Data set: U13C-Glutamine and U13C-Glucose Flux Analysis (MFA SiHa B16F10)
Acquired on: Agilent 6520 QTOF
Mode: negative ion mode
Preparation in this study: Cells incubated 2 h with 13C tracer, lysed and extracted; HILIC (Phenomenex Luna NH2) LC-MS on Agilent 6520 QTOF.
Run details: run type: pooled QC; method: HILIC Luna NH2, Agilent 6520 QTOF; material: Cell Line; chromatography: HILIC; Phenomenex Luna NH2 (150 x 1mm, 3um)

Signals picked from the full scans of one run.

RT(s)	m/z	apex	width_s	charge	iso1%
1623	171.140	1.2e3	26	-	-
1623	377.189	1.2e3	31	-	-
1624	1128.330	2.2e3	7	-	-
1624	623.364	1.3e3	65	-	-
1624	1128.644	1.3e3	16	-	-
1624	495.297	1.2e3	32	-	-
1625	1127.974	1.5e3	8	-	-
1625	476.300	1.4e3	36	-	-
1625	235.112	1.4e3	13	-	-
1625	617.350	1.3e3	19	-	-
1626	643.364	2.0e3	59	-	-
1626	168.967	1.9e3	117	-	-
1626	199.173	1.6e3	23	-	-
1626	311.226	1.5e3	10	-	-
1626	494.293	1.4e3	7	-	-
1626	669.371	1.3e3	26	-	-
1626	418.247	1.3e3	16	-	-
1626	727.375	1.2e3	6	-	-
1626	702.384	1.2e3	14	-	-
1628	427.003	4.0e3	22	1	32
1628	699.390	2.6e3	36	-	-
1628	236.181	2.2e3	20	-	-
1628	409.994	1.6e3	15	-	-
1628	673.368	1.3e3	12	-	-
1629	273.103	3.9e3	21	-	-
1629	701.382	1.8e3	27	-	-
1629	486.970	1.6e3	22	-	-
1629	715.380	1.4e3	29	-	-
1629	596.795	1.3e3	10	-	-
1629	483.304	1.3e3	27	-	-
1629	656.354	1.2e3	22	-	-
1629	372.948	1.1e3	7	-	-
1630	269.215	1.7e3	18	-	-
1630	288.916	1.4e3	25	-	-
1631	475.302	2.8e3	71	-	-
1631	607.382	2.6e3	52	-	-
1631	459.309	2.3e3	45	-	-
1631	449.290	2.0e3	24	-	-
1631	267.198	1.6e3	10	-	-
1631	452.999	1.6e3	22	-	-
1631	609.359	1.3e3	11	-	-
1631	450.935	1.3e3	27	-	-
1631	417.268	1.3e3	29	-	-
1631	217.107	1.1e3	9	-	-
1632	408.992	3.6e3	24	-	-
1632	345.018	2.8e3	8	-	-
1632	461.293	2.1e3	65	-	-
1632	213.189	1.6e3	23	-	-
1632	318.151	1.6e3	44	-	-
1632	1045.985	1.3e3	6	-	-
1633	380.973	1.9e3	103	-	-
1633	444.974	1.5e3	33	-	-
1633	735.373	1.5e3	43	-	-
1633	700.386	1.4e3	27	-	-
1633	465.286	1.2e3	7	-	-
1634	350.029	2.0e3	17	-	-
1634	519.330	1.9e3	37	-	-
1634	448.266	1.8e3	76	-	-
1634	491.303	1.3e3	10	-	-
1635	227.204	3.2e3	18	-	-
1635	433.288	2.0e3	27	-	-
1635	325.034	1.7e3	26	-	-
1635	157.127	1.5e3	11	-	-
1635	494.966	1.5e3	16	-	-
1635	243.200	1.4e3	12	-	-
1635	313.903	1.3e3	29	-	-
1635	1162.318	1.2e3	11	-	-
1636	350.092	1.4e3	10	-	-
1637	416.271	3.9e3	73	-	-
1637	439.117	3.0e3	20	-	-
1637	447.275	2.1e3	57	-	-
1637	430.974	1.5e3	28	-	-
1637	355.858	1.2e3	28	-	-
1637	404.988	1.2e3	15	-	-
1638	514.676	2.8e3	21	2	48
1638	473.290	2.4e3	39	-	-
1638	361.191	2.1e3	73	-	-
1638	517.094	1.7e3	22	-	-
1638	423.036	1.5e3	19	-	-
1638	701.382	1.4e3	12	-	-
1638	280.986	1.3e3	24	-	-
1639	432.263	3.2e3	101	-	-
1639	157.124	1.6e3	46	-	-
1639	304.172	1.6e3	38	-	-
1639	465.282	1.4e3	16	-	-
1640	295.161	3.4e3	23	-	-
1640	463.276	1.7e3	67	-	-
1640	377.194	1.4e3	22	-	-
1640	372.954	1.2e3	31	-	-
1641	267.151	2.8e3	19	-	-
1641	235.115	1.6e3	23	-	-
1641	217.103	1.4e3	23	-	-
1641	202.057	1.4e3	13	-	-
1641	705.995	1.3e3	45	-	-
1642	330.996	3.5e3	209	1	26
1642	501.667	1.6e3	17	2	66
1642	256.962	1.5e3	57	-	-
1642	347.104	1.3e3	9	-	-
1643	287.099	3.3e3	25	-	-
1643	345.016	3.0e3	151	-	-
